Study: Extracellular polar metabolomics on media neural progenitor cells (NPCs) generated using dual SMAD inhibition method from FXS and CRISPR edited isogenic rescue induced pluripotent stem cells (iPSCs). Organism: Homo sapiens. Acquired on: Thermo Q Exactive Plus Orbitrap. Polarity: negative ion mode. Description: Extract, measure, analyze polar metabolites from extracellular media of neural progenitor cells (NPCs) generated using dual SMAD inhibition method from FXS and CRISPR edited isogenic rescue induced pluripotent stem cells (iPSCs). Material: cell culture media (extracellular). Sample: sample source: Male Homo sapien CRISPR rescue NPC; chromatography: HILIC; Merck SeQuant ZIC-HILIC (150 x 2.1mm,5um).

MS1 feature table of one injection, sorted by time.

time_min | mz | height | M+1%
9.01 | 162.030 | 7.0e4 | -
9.01 | 94.970 | 5.9e4 | -
9.03 | 85.028 | 5.7e5 | -
9.03 | 112.015 | 2.6e5 | -
9.03 | 151.039 | 1.1e5 | -
9.03 | 274.105 | 1.0e5 | -
9.03 | 176.046 | 7.7e4 | -
9.03 | 260.023 | 7.1e4 | -
9.06 | 74.992 | 1.8e5 | -
9.06 | 504.946 | 1.3e5 | 25
9.06 | 180.066 | 6.5e4 | -
9.06 | 181.050 | 5.6e4 | -
9.06 | 278.999 | 1.3e5 | -
9.06 | 253.032 | 7.6e4 | -
9.08 | 426.968 | 1.2e5 | -
9.08 | 211.999 | 1.1e5 | -
9.08 | 185.154 | 6.1e4 | -
9.11 | 133.051 | 4.9e5 | -
9.11 | 197.006 | 2.2e5 | -
9.11 | 196.062 | 1.7e5 | -
9.11 | 167.057 | 6.4e4 | -
9.11 | 122.043 | 6.0e4 | -
9.11 | 234.932 | 5.9e4 | -
9.13 | 94.976 | 2.1e5 | -
9.13 | 172.969 | 1.0e5 | -
9.18 | 75.007 | 6.9e5 | -
9.18 | 134.035 | 6.7e5 | -
9.18 | 133.050 | 4.5e5 | -
9.18 | 210.931 | 3.4e5 | -
9.18 | 110.035 | 3.4e5 | -
9.18 | 116.024 | 2.2e5 | -
9.18 | 108.055 | 1.6e5 | -
9.18 | 150.030 | 1.5e5 | -
9.18 | 152.045 | 1.5e5 | -
9.18 | 89.013 | 1.4e5 | -
9.18 | 138.030 | 1.3e5 | -
9.18 | 203.093 | 1.2e5 | -
9.18 | 204.088 | 1.1e5 | -
9.18 | 185.046 | 9.9e4 | -
9.18 | 178.061 | 9.1e4 | -
9.18 | 94.970 | 8.8e4 | -
9.18 | 188.093 | 8.6e4 | -
9.18 | 94.040 | 8.3e4 | -
9.18 | 191.093 | 8.3e4 | -
9.18 | 154.959 | 8.0e4 | -
9.18 | 153.030 | 7.2e4 | -
9.18 | 95.012 | 7.1e4 | -
9.18 | 151.061 | 6.9e4 | -
9.18 | 172.051 | 6.8e4 | -
9.18 | 162.959 | 6.7e4 | -
9.18 | 152.034 | 6.4e4 | -
9.18 | 108.032 | 6.2e4 | -
9.18 | 154.050 | 6.0e4 | -
9.18 | 227.093 | 6.0e4 | -
9.18 | 215.056 | 5.7e4 | -
9.20 | 171.067 | 5.6e5 | -
9.20 | 80.964 | 5.4e5 | -
9.20 | 136.050 | 5.2e5 | -
9.20 | 97.028 | 3.9e5 | -
9.20 | 296.038 | 2.5e5 | -
9.20 | 173.082 | 2.2e5 | -
9.20 | 135.030 | 1.8e5 | -
9.20 | 120.019 | 1.5e5 | -
9.20 | 212.094 | 1.5e5 | -
9.20 | 161.082 | 1.4e5 | -
9.20 | 119.060 | 1.4e5 | -
9.20 | 123.019 | 1.3e5 | -
9.20 | 134.071 | 1.2e5 | -
9.20 | 148.062 | 1.2e5 | -
9.20 | 203.057 | 1.2e5 | -
9.20 | 176.057 | 1.1e5 | -
9.20 | 209.030 | 1.0e5 | -
9.20 | 158.071 | 1.0e5 | -
9.20 | 164.082 | 9.9e4 | -
9.20 | 169.051 | 9.9e4 | -
9.20 | 209.934 | 8.2e4 | -
9.20 | 213.078 | 8.0e4 | -
9.20 | 165.077 | 7.8e4 | -
9.20 | 165.066 | 7.6e4 | -
9.20 | 189.041 | 7.4e4 | -
9.20 | 150.055 | 6.8e4 | -
9.20 | 140.045 | 6.4e4 | -
9.20 | 153.066 | 6.2e4 | -
9.20 | 221.067 | 6.1e4 | -
9.20 | 115.050 | 6.0e4 | -
9.23 | 78.965 | 4.2e5 | -
9.23 | 134.959 | 7.6e4 | -
9.23 | 193.091 | 7.5e4 | -
9.25 | 191.019 | 5.4e5 | -
9.25 | 74.992 | 1.8e5 | -
9.25 | 172.949 | 1.2e5 | -
9.27 | 102.026 | 6.6e4 | -
9.30 | 120.995 | 1.3e5 | -
9.30 | 78.973 | 1.0e5 | -
9.30 | 232.028 | 9.7e4 | -
9.30 | 117.996 | 7.5e4 | -
9.30 | 262.994 | 6.5e4 | -
9.30 | 544.987 | 6.4e4 | 13
9.30 | 294.083 | 6.3e4 | -
9.30 | 501.024 | 7.2e4 | 17
9.30 | 490.960 | 6.0e4 | 25
9.32 | 75.007 | 6.9e5 | -
9.32 | 260.999 | 5.9e5 | -
9.32 | 175.062 | 4.9e5 | -
9.32 | 172.062 | 4.5e5 | -
9.32 | 160.051 | 3.7e5 | -
9.32 | 183.067 | 2.2e5 | -
9.32 | 225.089 | 2.0e5 | -
9.32 | 150.030 | 1.7e5 | -
9.32 | 135.030 | 1.6e5 | -
9.32 | 211.073 | 1.5e5 | -
9.32 | 118.003 | 1.4e5 | -
9.32 | 240.089 | 1.1e5 | -
9.32 | 110.043 | 9.7e4 | -
9.32 | 162.030 | 7.8e4 | -
9.32 | 271.095 | 7.7e4 | -
9.32 | 79.956 | 7.5e4 | -
9.32 | 240.015 | 7.4e4 | -
9.32 | 227.068 | 7.4e4 | -
9.32 | 136.039 | 7.3e4 | -
9.32 | 215.056 | 6.2e4 | -
9.32 | 523.007 | 6.1e4 | -
9.33 | 300.991 | 6.6e4 | -
9.35 | 78.966 | 4.4e5 | -
9.35 | 151.984 | 3.7e5 | -
9.35 | 94.976 | 3.0e5 | -
9.35 | 94.949 | 1.0e5 | -
9.35 | 95.012 | 7.4e4 | -
9.35 | 137.986 | 6.1e4 | -
9.37 | 74.006 | 9.4e4 | -
9.37 | 163.024 | 7.5e4 | -
9.39 | 180.033 | 1.1e5 | -
9.39 | 274.880 | 6.4e4 | -
9.42 | 364.889 | 1.1e5 | -
9.42 | 308.155 | 1.1e5 | -
9.42 | 131.045 | 8.2e4 | -
9.42 | 170.081 | 5.9e4 | -
9.44 | 312.899 | 1.9e5 | -
9.44 | 193.035 | 1.2e5 | -
9.44 | 136.935 | 7.9e4 | -
9.44 | 194.996 | 5.7e4 | -
9.47 | 286.912 | 4.6e5 | -
9.47 | 94.991 | 1.5e5 | -
9.47 | 172.949 | 1.3e5 | -
9.47 | 167.001 | 1.0e5 | -
9.47 | 180.066 | 6.7e4 | -
9.47 | 430.836 | 8.2e4 | -
9.49 | 103.002 | 5.2e5 | -
9.49 | 156.943 | 5.2e5 | -
9.49 | 293.891 | 3.7e5 | -
9.49 | 172.964 | 1.3e5 | -
9.49 | 95.012 | 8.8e4 | -
9.49 | 154.050 | 6.6e4 | -
9.51 | 91.029 | 6.8e5 | -
9.51 | 371.869 | 1.3e5 | -
9.51 | 313.931 | 1.2e5 | -
9.51 | 134.972 | 1.2e5 | -
9.51 | 187.108 | 1.1e5 | -
9.51 | 199.073 | 1.0e5 | -
9.51 | 140.045 | 8.3e4 | -
9.51 | 172.051 | 6.7e4 | -
9.54 | 133.051 | 4.5e5 | -
9.54 | 194.939 | 3.2e5 | -
9.54 | 129.031 | 2.6e5 | -
9.54 | 135.030 | 1.7e5 | -
9.54 | 135.067 | 1.4e5 | -
9.54 | 158.035 | 1.1e5 | -
9.54 | 147.055 | 7.1e4 | -
9.54 | 287.912 | 7.1e4 | -
9.54 | 137.046 | 6.7e4 | -
9.54 | 154.940 | 6.1e4 | -
9.54 | 130.035 | 5.6e4 | -
9.56 | 116.070 | 3.8e5 | -
9.56 | 94.991 | 1.8e5 | -
9.56 | 100.003 | 6.8e4 | -
9.56 | 136.990 | 6.4e4 | -
9.61 | 142.980 | 1.4e5 | -
9.61 | 182.996 | 1.3e5 | -
9.63 | 135.030 | 2.0e5 | -
9.63 | 217.029 | 1.4e5 | -
9.63 | 163.024 | 7.3e4 | -
9.63 | 282.023 | 5.6e4 | -
9.64 | 239.023 | 9.1e4 | -
9.66 | 93.033 | 5.8e5 | -
9.66 | 164.046 | 2.0e5 | -
9.66 | 174.066 | 1.6e5 | -
9.66 | 201.037 | 1.5e5 | -
9.66 | 191.057 | 1.5e5 | -
9.66 | 166.061 | 1.4e5 | -
9.66 | 200.094 | 1.4e5 | -
9.66 | 205.073 | 1.2e5 | -
9.66 | 203.093 | 1.1e5 | -
9.66 | 176.046 | 1.0e5 | -
9.66 | 136.039 | 1.0e5 | -
9.66 | 236.988 | 9.1e4 | -
9.66 | 139.039 | 7.8e4 | -
9.66 | 185.154 | 6.4e4 | -
9.66 | 137.027 | 5.9e4 | -
9.66 | 137.986 | 5.6e4 | -
9.68 | 221.012 | 4.4e5 | -
9.68 | 215.032 | 3.4e5 | -
9.68 | 359.120 | 1.1e5 | 15
9.68 | 162.959 | 8.5e4 | -
9.68 | 138.055 | 7.8e4 | -
9.68 | 298.990 | 7.8e4 | -
9.71 | 165.018 | 2.4e5 | -
9.71 | 94.976 | 2.4e5 | -
9.71 | 228.915 | 7.5e4 | -
9.71 | 317.000 | 7.4e4 | -
9.73 | 124.039 | 4.4e5 | -
9.73 | 401.070 | 3.4e5 | 13
9.73 | 94.976 | 2.0e5 | -
9.73 | 94.991 | 1.9e5 | -
9.73 | 151.984 | 1.0e5 | -
9.73 | 172.969 | 9.2e4 | -
9.73 | 163.049 | 7.1e4 | -
9.75 | 133.051 | 5.2e5 | -
9.75 | 122.975 | 4.0e5 | -
9.75 | 166.061 | 2.1e5 | -
9.75 | 177.040 | 1.2e5 | -
9.75 | 100.003 | 1.0e5 | -
9.75 | 167.057 | 9.0e4 | -
9.75 | 190.061 | 8.2e4 | -
9.75 | 121.003 | 6.8e4 | -
9.75 | 165.066 | 6.0e4 | -
9.78 | 74.992 | 1.9e5 | -
9.78 | 94.970 | 7.4e4 | -
9.78 | 220.101 | 6.1e4 | -
9.78 | 232.937 | 5.9e4 | -
9.80 | 133.050 | 5.0e5 | -
9.80 | 153.030 | 9.7e4 | -
9.80 | 155.045 | 7.6e4 | -
9.80 | 179.034 | 6.7e4 | -
9.80 | 173.961 | 6.5e4 | -
9.80 | 154.953 | 6.2e4 | -
9.82 | 164.034 | 6.4e4 | -
9.85 | 172.949 | 1.4e5 | -
9.87 | 75.007 | 6.6e5 | -
9.87 | 207.014 | 7.7e4 | -
9.87 | 150.041 | 7.4e4 | -
9.87 | 139.003 | 6.3e4 | -
9.90 | 133.051 | 6.3e5 | -
9.90 | 135.029 | 6.2e5 | -
9.90 | 108.019 | 5.3e5 | -
9.90 | 82.040 | 5.0e5 | -
9.90 | 146.035 | 3.7e5 | -
9.90 | 174.961 | 3.1e5 | -
9.90 | 99.019 | 3.1e5 | -
9.90 | 97.039 | 2.5e5 | -
9.90 | 158.046 | 2.2e5 | -
9.90 | 152.985 | 2.1e5 | -
9.90 | 94.003 | 2.1e5 | -
9.90 | 188.057 | 1.9e5 | -
9.90 | 191.057 | 1.9e5 | -
9.90 | 225.089 | 1.9e5 | 5
9.90 | 120.019 | 1.9e5 | -
9.90 | 89.013 | 1.8e5 | -
9.90 | 138.030 | 1.8e5 | -
9.90 | 76.003 | 1.7e5 | -
9.90 | 134.071 | 1.7e5 | -
9.90 | 96.055 | 1.6e5 | -
9.90 | 135.067 | 1.6e5 | -
9.90 | 111.055 | 1.5e5 | -
9.90 | 165.077 | 1.5e5 | -
9.90 | 142.040 | 1.4e5 | -
9.90 | 161.082 | 1.4e5 | -
9.90 | 135.019 | 1.4e5 | -
9.90 | 199.073 | 1.4e5 | -
9.90 | 98.035 | 1.4e5 | -
9.90 | 148.062 | 1.3e5 | -
9.90 | 243.100 | 1.3e5 | -
9.90 | 164.082 | 1.3e5 | -
9.90 | 158.035 | 1.3e5 | -
9.90 | 137.046 | 1.3e5 | -
9.90 | 158.071 | 1.3e5 | -
9.90 | 177.041 | 1.3e5 | -
9.90 | 140.045 | 1.2e5 | -
9.90 | 156.951 | 1.2e5 | -
9.90 | 203.093 | 1.2e5 | -
9.90 | 110.043 | 1.1e5 | -
9.90 | 230.104 | 1.1e5 | -
9.90 | 151.061 | 1.1e5 | -
9.90 | 84.019 | 1.0e5 | -
9.90 | 180.077 | 9.7e4 | -
9.90 | 104.024 | 9.7e4 | -
9.90 | 94.040 | 9.6e4 | -
9.90 | 187.073 | 9.6e4 | -
9.90 | 213.078 | 8.9e4 | -
9.90 | 141.066 | 8.9e4 | -
9.90 | 93.045 | 8.6e4 | -
9.90 | 79.029 | 8.5e4 | -
9.90 | 195.051 | 8.3e4 | -
9.90 | 178.072 | 8.3e4 | -
9.90 | 170.046 | 8.2e4 | -
9.90 | 215.093 | 8.0e4 | -
9.90 | 220.083 | 7.0e4 | -
9.90 | 164.071 | 6.9e4 | -
9.90 | 156.954 | 6.0e4 | -
9.90 | 158.126 | 5.8e4 | -
9.90 | 294.135 | 5.7e4 | -
9.92 | 78.966 | 3.7e5 | -
9.92 | 193.090 | 9.3e4 | -
9.92 | 201.089 | 5.7e4 | -
9.94 | 182.046 | 8.5e4 | -
9.94 | 147.055 | 7.1e4 | -
9.94 | 187.097 | 6.2e4 | -
9.97 | 130.086 | 6.6e5 | 9
9.97 | 133.050 | 6.0e5 | -
9.97 | 93.033 | 5.4e5 | -
9.97 | 186.078 | 5.4e5 | -
9.97 | 172.969 | 1.2e5 | -
9.97 | 203.057 | 1.2e5 | -
9.97 | 256.084 | 6.0e4 | -
9.99 | 215.114 | 2.3e5 | -
9.99 | 175.953 | 9.1e4 | -
9.99 | 156.066 | 5.9e4 | -
10.02 | 136.935 | 7.0e4 | -
10.02 | 170.081 | 5.6e4 | -
10.04 | 133.050 | 5.4e5 | -
10.04 | 94.976 | 2.1e5 | -
10.04 | 172.051 | 9.8e4 | -
10.04 | 232.084 | 8.4e4 | -
10.04 | 252.100 | 8.5e4 | -
10.06 | 187.108 | 3.5e5 | -
10.06 | 233.086 | 2.4e5 | -
10.06 | 183.067 | 1.2e5 | -
10.06 | 162.030 | 8.5e4 | -
10.06 | 158.071 | 8.5e4 | -
10.06 | 132.019 | 8.4e4 | -
10.06 | 234.928 | 7.8e4 | -
10.06 | 180.033 | 7.5e4 | -
10.06 | 154.940 | 6.6e4 | -
10.06 | 206.996 | 6.3e4 | -
10.07 | 263.161 | 9.3e4 | 14
10.09 | 145.097 | 1.3e5 | -
10.09 | 172.969 | 1.3e5 | -
10.09 | 136.039 | 7.5e4 | -
10.09 | 176.082 | 7.2e4 | -
10.09 | 217.109 | 6.8e4 | -
10.11 | 251.097 | 3.3e5 | -
10.11 | 123.901 | 7.9e4 | -
10.11 | 215.980 | 6.6e4 | -
10.11 | 180.066 | 5.6e4 | -
10.12 | 283.104 | 8.6e4 | -
10.13 | 213.984 | 5.7e5 | -
10.13 | 156.954 | 6.3e4 | -
10.13 | 235.921 | 5.8e4 | -
10.14 | 282.111 | 2.4e5 | -
10.16 | 234.921 | 4.7e5 | -
10.16 | 213.089 | 2.2e5 | -
10.16 | 201.078 | 2.0e5 | -
10.16 | 94.976 | 1.9e5 | -
10.16 | 172.969 | 9.5e4 | -
10.16 | 185.046 | 8.7e4 | -
10.16 | 95.012 | 8.4e4 | -
10.16 | 91.039 | 5.7e4 | -
10.18 | 133.051 | 5.8e5 | -
10.18 | 136.014 | 6.4e4 | -
10.18 | 79.956 | 6.0e4 | -
10.18 | 272.883 | 5.7e4 | -
10.21 | 352.858 | 6.9e4 | -
10.21 | 185.154 | 6.0e4 | -
10.21 | 425.081 | 6.3e5 | 16
10.23 | 133.050 | 4.4e5 | -
10.23 | 175.953 | 6.8e4 | -
10.23 | 150.041 | 6.4e4 | -
10.23 | 154.940 | 5.7e4 | -
10.23 | 447.063 | 8.0e4 | 16
10.25 | 421.066 | 7.9e4 | -
10.25 | 138.055 | 7.8e4 | -
10.25 | 231.941 | 6.1e4 | -
10.28 | 144.066 | 1.0e5 | -
10.28 | 221.154 | 8.7e4 | -
10.28 | 366.053 | 7.4e4 | -
10.28 | 252.930 | 5.8e4 | -
10.28 | 118.008 | 5.6e4 | -
10.30 | 78.958 | 4.1e5 | -
10.30 | 442.139 | 1.6e5 | -
10.30 | 92.974 | 7.4e4 | -
10.33 | 219.562 | 6.6e5 | 27
10.33 | 133.051 | 6.3e5 | -
10.33 | 172.062 | 3.5e5 | -
10.33 | 160.051 | 3.2e5 | -
10.33 | 119.024 | 3.1e5 | -
10.33 | 133.040 | 2.6e5 | 17
10.33 | 116.024 | 2.3e5 | -
10.33 | 108.055 | 2.2e5 | -
10.33 | 164.046 | 2.2e5 | -
10.33 | 214.073 | 2.1e5 | -
10.33 | 188.057 | 1.9e5 | -
10.33 | 94.003 | 1.8e5 | -
10.33 | 135.030 | 1.6e5 | -
10.33 | 185.082 | 1.6e5 | -
10.33 | 138.030 | 1.4e5 | -
10.33 | 191.093 | 1.3e5 | -
10.33 | 170.046 | 1.2e5 | -
10.33 | 135.019 | 1.1e5 | -
10.33 | 155.035 | 1.0e5 | -
10.33 | 172.969 | 1.0e5 | -
10.33 | 188.093 | 1.0e5 | -
